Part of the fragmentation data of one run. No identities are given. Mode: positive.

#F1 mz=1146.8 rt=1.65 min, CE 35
665.5 53
1043.2 63
1101.5 999
1102.6 67

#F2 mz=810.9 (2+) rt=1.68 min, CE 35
665.8 113
666.6 93
680.1 636
681.0 101
722.6 132
736.6 999
737.6 191
787.9 80
788.6 90
793.3 73
1065.6 74
1164.5 188
1165.5 132
1221.6 81

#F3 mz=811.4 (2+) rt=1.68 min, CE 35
666.2 150
679.8 294
680.6 285
722.4 86
723.0 111
736.6 999
737.6 228
787.9 94
788.6 83
793.3 115
1065.7 56
1164.6 191
1165.6 151
1221.6 79

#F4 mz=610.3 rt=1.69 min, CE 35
195.1 171
236.3 47
365.2 123
366.3 48
368.3 85
396.3 52
397.3 983
398.3 278
436.2 162
437.2 48
448.3 999
449.3 233
577.3 273
578.3 82

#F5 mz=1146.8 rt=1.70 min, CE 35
665.5 53
1101.5 999
1102.5 62

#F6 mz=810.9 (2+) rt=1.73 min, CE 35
666.3 242
680.1 964
681.2 213
722.6 217
727.7 102
736.4 999
737.1 818
787.9 183
788.7 99
1065.6 200
1164.5 254
1165.6 171
1221.6 107
1222.7 99

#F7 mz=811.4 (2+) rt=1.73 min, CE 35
666.1 294
679.8 586
680.6 617
722.6 233
727.8 128
736.4 999
737.1 958
787.9 178
788.7 145
793.2 143
1065.5 176
1164.5 248
1165.6 217
1221.6 112

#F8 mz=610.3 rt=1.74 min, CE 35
195.1 130
236.2 64
365.2 134
366.2 59
368.3 116
397.2 959
398.3 234
399.4 45
436.2 144
448.3 999
449.3 320
577.4 229
578.4 89

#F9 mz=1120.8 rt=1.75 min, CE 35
485.6 135
541.9 161
570.3 143
665.5 744
666.5 670
893.0 178
893.8 132
894.5 181
1043.6 284
1044.6 524
1045.6 163
1084.6 373
1101.7 414
1102.6 999

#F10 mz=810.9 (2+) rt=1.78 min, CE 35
665.8 205
666.6 165
680.1 911
681.1 177
722.7 262
728.1 120
736.4 999
737.0 740
737.7 293
788.1 259
1065.6 158
1164.5 293
1165.6 184
1221.6 173

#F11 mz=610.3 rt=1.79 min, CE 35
195.2 190
236.3 66
365.3 141
366.4 54
368.2 114
396.5 106
397.3 809
398.3 252
399.3 50
436.2 140
448.3 999
449.3 214
577.3 227
578.5 69

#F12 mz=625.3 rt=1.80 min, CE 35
195.2 73
363.3 51
381.4 93
395.3 197
396.4 116
411.2 41
413.3 584
414.3 123
450.5 68
593.3 99
607.3 999
608.4 335

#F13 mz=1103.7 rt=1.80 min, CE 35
339.3 163
485.4 138
486.3 110
647.3 271
648.4 102
665.4 999
666.5 380
667.6 133
892.2 193
893.5 112
1043.4 325
1044.4 239
1045.4 99
1083.6 278

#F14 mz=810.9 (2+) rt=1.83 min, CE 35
665.8 129
666.4 81
680.1 580
681.0 135
722.4 66
723.1 65
736.7 999
737.7 192
787.9 82
788.6 106
793.3 90
1164.6 191
1165.6 110
1221.6 72

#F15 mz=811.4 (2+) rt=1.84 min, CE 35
666.2 353
680.1 916
681.1 211
722.4 161
723.2 156
736.4 984
737.1 999
738.0 129
788.1 297
793.3 171
1065.5 151
1164.5 275
1165.6 135
1221.6 155

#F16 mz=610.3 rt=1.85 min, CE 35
195.1 174
236.2 65
365.3 134
366.3 41
368.2 103
395.4 55
397.2 999
398.3 284
399.4 41
436.2 167
448.2 949
449.2 234
577.4 223
578.4 99

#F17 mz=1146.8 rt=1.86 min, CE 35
665.2 68
1043.6 67
1101.5 999
1102.5 121

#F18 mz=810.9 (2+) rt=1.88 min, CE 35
666.1 389
679.9 754
680.6 547
722.6 256
736.4 999
737.1 952
738.0 156
788.1 297
793.3 192
1065.6 155
1164.6 329
1165.6 190
1221.6 130
1222.6 132

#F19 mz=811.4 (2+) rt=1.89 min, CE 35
665.8 95
666.6 67
680.0 495
681.0 116
722.4 81
723.1 78
736.6 999
737.5 155
787.9 88
788.7 101
793.6 67
1164.6 187
1165.7 95
1221.6 84

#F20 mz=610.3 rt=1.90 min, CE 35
195.1 133
236.2 80
365.3 109
368.3 105
397.3 999
398.4 209
399.3 41
436.1 142
448.2 950
449.3 218
577.3 211
578.3 70

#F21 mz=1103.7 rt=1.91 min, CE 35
339.2 97
485.3 157
486.3 103
607.3 87
647.3 228
648.4 84
665.3 999
666.4 409
667.4 103
892.5 153
1043.4 356
1044.6 192
1083.6 198
1084.6 121

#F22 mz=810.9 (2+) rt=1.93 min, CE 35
665.9 74
666.6 80
680.1 527
681.1 135
722.4 72
723.1 98
736.7 999
737.7 144
788.2 150
793.6 65
1065.6 91
1164.6 163
1165.6 79
1221.6 69

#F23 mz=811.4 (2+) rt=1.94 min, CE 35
665.9 126
666.7 145
679.8 467
680.6 495
722.7 296
736.4 861
737.1 999
788.2 272
793.2 121
1065.5 101
1164.5 243
1165.5 162
1221.6 113
1222.7 101

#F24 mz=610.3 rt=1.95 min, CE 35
195.2 167
236.3 80
365.3 144
368.2 127
396.6 53
397.3 975
398.3 207
434.2 40
436.2 137
448.2 999
449.3 223
577.3 277
578.4 80

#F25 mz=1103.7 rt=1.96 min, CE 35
485.3 87
486.3 127
607.4 95
647.4 200
648.5 97
665.3 999
666.5 394
667.6 78
892.5 122
893.5 101
1043.4 333
1044.4 220
1083.6 216
1084.7 140

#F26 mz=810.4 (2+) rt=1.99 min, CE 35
665.9 107
666.7 112
680.1 757
681.1 160
722.7 144
736.6 999
737.5 222
788.2 219
793.2 83
1065.6 109
1164.6 249
1165.6 125
1221.6 72
1222.7 93

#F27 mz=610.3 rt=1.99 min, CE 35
195.1 151
236.3 99
365.3 142
366.4 50
368.2 81
396.5 111
397.3 999
398.3 233
436.2 129
448.3 978
449.3 253
577.4 255
578.3 62

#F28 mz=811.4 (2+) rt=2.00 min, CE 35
666.2 267
680.1 883
681.1 204
722.7 224
736.4 950
737.1 999
787.9 129
788.7 189
793.2 128
1065.5 97
1164.6 323
1165.7 150
1221.7 118
1222.6 79

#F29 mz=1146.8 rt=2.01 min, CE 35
665.4 88
1043.6 105
1101.4 999
1102.4 200

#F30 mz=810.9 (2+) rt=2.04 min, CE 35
666.1 225
680.1 604
681.1 89
722.3 73
722.9 69
736.6 999
737.5 197
788.2 132
793.3 66
1065.5 103
1164.6 196
1165.6 100
1221.6 68
1222.7 69

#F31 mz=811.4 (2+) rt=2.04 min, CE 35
666.2 146
680.1 616
681.1 139
722.7 143
727.9 80
736.7 999
737.6 242
788.1 168
793.4 104
1065.5 96
1066.6 56
1164.6 212
1165.6 121
1221.6 76

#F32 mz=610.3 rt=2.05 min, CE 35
195.1 151
236.2 79
365.3 156
366.3 60
368.2 79
395.4 55
396.4 67
397.3 999
398.2 215
436.3 100
448.3 980
449.3 233
577.3 196
578.4 89

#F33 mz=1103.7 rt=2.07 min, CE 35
339.3 72
485.4 155
486.3 131
607.3 79
647.4 213
648.5 110
665.4 999
666.3 399
667.4 94
892.4 174
1043.4 342
1044.4 182
1083.7 205
1084.7 106

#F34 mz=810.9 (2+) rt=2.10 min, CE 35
666.1 132
666.8 46
680.1 667
681.1 94
722.6 141
736.6 999
737.6 189
788.2 176
793.3 64
1065.6 70
1164.6 203
1165.6 113
1221.6 77
1222.6 69

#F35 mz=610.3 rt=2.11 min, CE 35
195.1 137
236.2 63
365.3 129
366.3 49
368.2 99
397.2 999
398.3 265
436.3 104
448.3 909
449.3 221
577.3 229
578.4 78

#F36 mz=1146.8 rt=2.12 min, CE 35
665.3 68
1083.6 50
1101.5 999
1102.5 137

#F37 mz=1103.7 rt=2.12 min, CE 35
339.3 120
485.3 130
486.3 192
607.4 97
647.4 330
648.3 171
665.3 999
666.3 458
892.3 121
893.3 104
1043.4 474
1044.6 218
1083.7 280
1084.6 104

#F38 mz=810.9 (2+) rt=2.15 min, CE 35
666.1 207
680.1 653
681.1 131
722.4 111
723.1 114
727.7 84
736.7 999
737.6 257
787.8 86
788.5 169
1065.6 92
1164.6 195
1165.6 99
1221.6 96

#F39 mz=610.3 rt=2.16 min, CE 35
195.1 150
236.2 87
365.4 134
366.4 49
368.4 102
396.6 76
397.3 910
398.4 208
436.3 113
448.3 999
449.2 242
577.3 236
578.4 80

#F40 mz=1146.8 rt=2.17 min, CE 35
665.4 45
1043.3 94
1101.5 999
1102.3 181

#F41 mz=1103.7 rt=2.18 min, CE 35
485.5 129
486.4 99
607.3 96
647.3 265
648.3 56
665.3 999
666.3 314
667.3 75
892.5 100
1043.4 251
1044.5 150
1045.4 67
1083.7 225
1084.6 117

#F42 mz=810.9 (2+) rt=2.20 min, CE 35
666.1 155
679.9 360
680.6 345
722.7 191
727.7 58
736.7 999
737.5 223
788.1 139
793.0 91
1065.6 93
1164.6 171
1165.6 120
1221.6 86
1222.6 65

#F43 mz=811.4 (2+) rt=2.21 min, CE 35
666.2 160
679.8 298
680.5 286
722.7 173
736.7 999
737.6 205
788.2 167
793.3 76
994.5 44
1065.5 72
1164.6 209
1165.6 95
1221.6 76
1222.6 49

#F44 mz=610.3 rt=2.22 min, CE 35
195.1 152
224.1 47
236.2 64
365.2 139
366.2 56
368.3 85
396.4 75
397.3 958
398.3 225
436.3 111
448.3 999
449.3 244
577.3 229
578.5 83

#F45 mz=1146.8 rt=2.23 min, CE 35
1043.4 112
1101.5 999
1102.5 219

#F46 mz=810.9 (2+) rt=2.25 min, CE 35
666.1 174
680.1 591
681.1 119
722.4 125
723.1 108
736.7 999
737.6 200
788.1 204
793.1 67
1065.6 77
1066.5 61
1164.6 180
1165.6 88
1221.7 89

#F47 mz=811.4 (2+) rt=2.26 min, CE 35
665.9 174
666.5 202
680.1 907
681.1 239
722.6 312
736.4 792
737.1 999
788.1 316
789.1 95
1065.5 163
1164.6 301
1165.5 185
1221.6 95
1222.7 124

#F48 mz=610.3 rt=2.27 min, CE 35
195.1 155
236.2 73
365.3 135
366.4 43
368.3 126
397.3 919
398.3 206
399.3 46
436.2 145
448.2 999
449.3 214
577.3 250
578.3 77

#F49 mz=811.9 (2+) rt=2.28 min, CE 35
666.1 156
680.1 564
681.0 104
722.7 157
736.7 999
737.5 127
738.2 76
788.2 145
793.0 75
1065.5 63
1164.6 190
1165.6 113
1221.6 56
1222.6 63

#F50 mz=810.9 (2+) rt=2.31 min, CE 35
666.2 172
679.8 328
680.6 328
722.7 132
727.6 80
736.6 999
737.6 168
787.9 89
788.5 123
1065.7 67
1164.6 197
1165.6 103
1221.6 90
1222.6 53

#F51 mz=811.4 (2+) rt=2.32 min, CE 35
665.9 129
666.6 168
680.1 793
681.1 174
723.1 125
736.4 999
737.3 877
787.9 140
788.6 173
793.2 115
1065.6 139
1164.6 317
1165.6 149
1221.6 135

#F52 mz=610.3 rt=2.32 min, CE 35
195.1 178
236.2 86
365.3 108
368.3 99
397.2 999
398.3 236
436.3 139
448.2 984
449.3 233
577.3 226
578.5 91

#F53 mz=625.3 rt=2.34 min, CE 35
195.2 48
381.4 131
395.3 158
411.4 96
413.2 482
414.3 131
593.1 150
593.9 59
594.6 47
607.4 999
608.5 390

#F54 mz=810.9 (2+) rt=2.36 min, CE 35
666.2 207
680.1 999
681.0 144
722.6 269
736.5 966
737.1 952
788.1 271
793.7 82
1065.6 153
1164.6 290
1165.5 158
1166.6 95
1221.7 172
1222.7 91

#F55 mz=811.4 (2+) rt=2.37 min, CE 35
666.1 209
680.1 596
681.2 113
722.6 148
736.7 999
737.6 199
788.2 199
789.2 54
793.6 69
1065.6 72
1164.6 168
1165.6 100
1221.7 98
1222.6 58

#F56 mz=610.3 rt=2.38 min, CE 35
195.2 173
236.1 80
365.2 125
366.3 44
368.3 109
397.2 966
398.3 261
436.2 140
448.3 999
449.3 210
577.4 231
578.4 43

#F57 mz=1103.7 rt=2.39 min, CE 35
485.3 124
486.4 78
607.4 105
632.4 88
647.5 181
665.4 999
666.4 400
834.6 81
892.4 122
1043.5 268
1044.5 268
1045.3 92
1083.5 204
1084.6 107

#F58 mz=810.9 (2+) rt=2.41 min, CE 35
665.9 222
666.7 131
680.1 999
681.0 209
722.7 289
736.3 954
737.1 935
788.2 234
793.2 118
1065.6 148
1164.6 333
1165.7 173
1221.6 160
1222.7 111

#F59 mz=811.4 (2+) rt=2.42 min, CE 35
666.6 148
680.1 701
681.1 229
722.6 227
736.4 755
737.1 999
738.1 138
788.2 261
793.3 125
1065.5 133
1164.6 284
1165.5 181
1221.6 144
1222.6 120

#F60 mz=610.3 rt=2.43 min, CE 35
195.1 122
236.3 97
365.3 116
366.3 45
368.3 124
396.4 56
397.3 913
398.3 237
436.2 106
448.3 999
449.3 232
577.4 235
578.3 112

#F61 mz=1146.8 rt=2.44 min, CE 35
1043.3 63
1101.5 999
1102.6 141

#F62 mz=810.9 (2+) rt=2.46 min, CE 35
666.1 213
680.1 658
681.0 111
722.7 138
736.7 999
737.6 211
788.1 203
789.2 59
793.2 94
1065.6 96
1164.6 205
1165.6 117
1221.6 70
1222.7 65

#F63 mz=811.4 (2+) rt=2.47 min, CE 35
666.1 185
680.2 483
681.1 111
722.4 62
723.1 144
736.6 999
737.6 222
788.2 187
793.2 64
794.1 69
1065.5 90
1164.6 195
1165.7 122
1221.6 76

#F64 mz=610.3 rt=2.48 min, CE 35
195.1 124
236.2 92
365.3 105
366.4 42
368.3 87
397.3 999
398.3 262
434.3 42
436.2 119
448.2 848
449.3 179
577.3 188
578.3 74

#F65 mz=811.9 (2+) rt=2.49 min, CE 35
665.9 90
666.7 53
680.0 536
681.1 155
722.7 161
727.7 47
736.6 999
737.7 199
788.2 161
793.3 90
1065.5 75
1164.6 192
1165.7 133
1221.7 66

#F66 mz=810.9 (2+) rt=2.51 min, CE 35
665.9 96
666.6 150
680.1 491
681.1 151
722.4 74
723.1 87
736.6 999
737.6 172
787.9 70
788.7 94
1065.5 93
1164.6 231
1165.7 111
1221.6 78

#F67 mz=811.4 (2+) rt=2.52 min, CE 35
666.1 193
679.8 323
680.6 313
722.7 146
727.7 56
736.6 999
737.6 201
788.0 97
788.7 94
793.7 80
1065.5 100
1164.6 218
1165.6 89
1221.7 102

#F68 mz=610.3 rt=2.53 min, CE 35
195.1 174
236.3 66
365.2 132
368.3 111
396.3 45
397.3 952
398.4 258
436.3 114
448.3 999
449.4 251
450.3 44
577.4 265
578.3 79

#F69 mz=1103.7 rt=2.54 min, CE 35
485.3 102
486.3 127
607.3 88
647.4 237
649.4 63
665.3 999
666.4 418
667.4 102
891.8 94
892.6 120
1043.4 407
1044.6 289
1083.6 211
1084.7 129

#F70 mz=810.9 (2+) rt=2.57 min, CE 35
666.0 172
666.6 141
680.1 946
681.1 183
722.6 285
727.7 93
736.4 999
737.1 888
788.2 247
793.2 95
1065.6 140
1164.6 331
1165.6 160
1221.6 116

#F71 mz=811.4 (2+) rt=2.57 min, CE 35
666.1 127
667.1 62
680.1 607
681.0 133
722.7 200
727.9 61
736.6 999
737.7 224
788.2 162
793.2 64
1065.6 91
1164.6 152
1165.5 109
1221.5 75

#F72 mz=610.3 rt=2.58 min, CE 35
195.2 124
236.2 66
365.2 154
366.2 46
368.3 132
396.6 112
397.3 999
398.3 229
436.1 107
448.3 937
449.2 206
450.3 47
577.3 234
578.4 85

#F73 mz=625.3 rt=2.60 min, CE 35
395.3 141
411.2 61
413.3 479
414.4 139
593.4 87
594.4 97
607.3 999
608.3 301

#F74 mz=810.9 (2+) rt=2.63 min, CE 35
666.1 149
680.1 510
680.9 94
681.7 54
722.4 96
723.2 60
736.7 999
737.5 152
788.2 185
793.3 69
1065.6 75
1164.6 168
1165.6 97
1221.7 87

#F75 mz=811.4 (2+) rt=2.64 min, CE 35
665.8 87
666.6 83
680.1 622
681.0 117
722.7 183
736.6 999
737.6 176
788.2 204
793.2 68
1065.6 72
1164.6 165
1165.6 127
1221.7 100
1222.6 62

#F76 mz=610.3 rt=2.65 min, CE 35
195.2 138
236.1 60
365.2 134
368.3 96
396.5 93
397.3 984
398.3 225
436.3 123
448.2 999
449.2 234
450.3 42
577.3 253
578.3 91
592.5 45

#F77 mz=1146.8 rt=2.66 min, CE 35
1043.5 47
1101.5 999
1102.5 157

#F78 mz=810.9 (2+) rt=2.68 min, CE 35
666.1 147
680.1 584
681.0 107
722.6 136
728.2 54
736.6 999
737.7 204
788.2 171
994.5 51
1065.5 75
1164.6 157
1165.6 91
1221.7 87
1222.6 53

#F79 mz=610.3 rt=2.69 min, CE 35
195.2 162
236.1 69
365.2 128
368.3 104
396.4 45
397.3 867
398.3 220
436.2 107
448.3 999
449.3 223
450.3 44
577.3 227
578.4 69

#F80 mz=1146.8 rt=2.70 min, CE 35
1101.5 999
1102.6 95

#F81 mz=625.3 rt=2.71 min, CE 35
195.2 52
381.0 46
395.4 91
396.4 47
411.1 73
413.3 590
414.3 102
450.3 42
593.4 118
594.6 42
607.3 999
608.3 226

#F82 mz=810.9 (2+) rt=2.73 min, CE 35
666.2 178
679.8 344
680.5 330
722.6 172
736.7 999
737.6 181
788.2 153
793.1 70
794.0 64
1065.6 90
1164.6 208
1165.6 99
1221.6 85
1222.6 59

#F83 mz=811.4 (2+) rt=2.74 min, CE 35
665.9 131
666.7 106
679.9 422
680.6 351
722.6 157
727.8 72
736.8 999
738.0 80
788.2 171
793.3 96
1065.5 79
1164.6 193
1165.6 109
1221.7 74

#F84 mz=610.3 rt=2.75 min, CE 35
195.0 175
236.1 61
365.3 144
366.3 44
368.2 139
396.5 102
397.2 915
398.3 246
399.4 44
436.3 121
448.3 999
449.4 239
577.3 276
578.3 77

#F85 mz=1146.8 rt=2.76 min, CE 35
665.4 41
972.6 44
1101.4 999
1102.6 135

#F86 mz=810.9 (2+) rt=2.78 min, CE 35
666.1 242
680.1 652
680.9 118
722.7 159
736.6 999
737.5 237
787.9 156
788.8 91
793.7 93
1065.4 70
1164.6 180
1165.6 132
1221.7 78
1222.7 68

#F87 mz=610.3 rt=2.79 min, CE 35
195.1 151
236.1 103
365.2 146
366.2 41
368.3 106
396.4 64
397.3 999
398.3 234
436.3 125
437.3 42
448.3 996
449.3 249
577.4 239
578.4 82

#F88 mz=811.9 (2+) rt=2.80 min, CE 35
666.1 149
680.0 471
681.1 121
722.4 55
723.0 83
736.6 999
737.6 200
788.0 98
788.7 70
994.5 56
1065.5 63
1164.6 160
1165.6 130
1221.6 67

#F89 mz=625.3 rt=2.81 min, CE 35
195.2 40
349.5 52
381.2 106
382.5 59
395.3 132
396.4 41
411.6 50
413.4 540
414.4 130
450.4 44
593.3 136
594.5 43
607.3 999
608.4 357

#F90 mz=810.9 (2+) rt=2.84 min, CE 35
666.1 156
680.1 634
681.0 98
722.5 80
723.2 108
736.6 999
737.6 188
788.1 170
793.2 72
1065.5 91
1164.6 219
1165.6 96
1221.7 72
1222.6 72

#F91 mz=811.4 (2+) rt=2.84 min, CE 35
665.9 80
666.5 86
680.1 615
681.1 128
722.7 139
727.7 62
736.6 999
737.6 203
788.2 203
793.2 83
1065.5 93
1164.6 158
1165.6 127
1221.7 83

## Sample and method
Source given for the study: Solanum melongena
Mass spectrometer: LTQ-FT (Thermo Fisher Scientific)
Run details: organism: Solanum melongena; cultivar: Senryounigou; tissue: peel of fruit
Data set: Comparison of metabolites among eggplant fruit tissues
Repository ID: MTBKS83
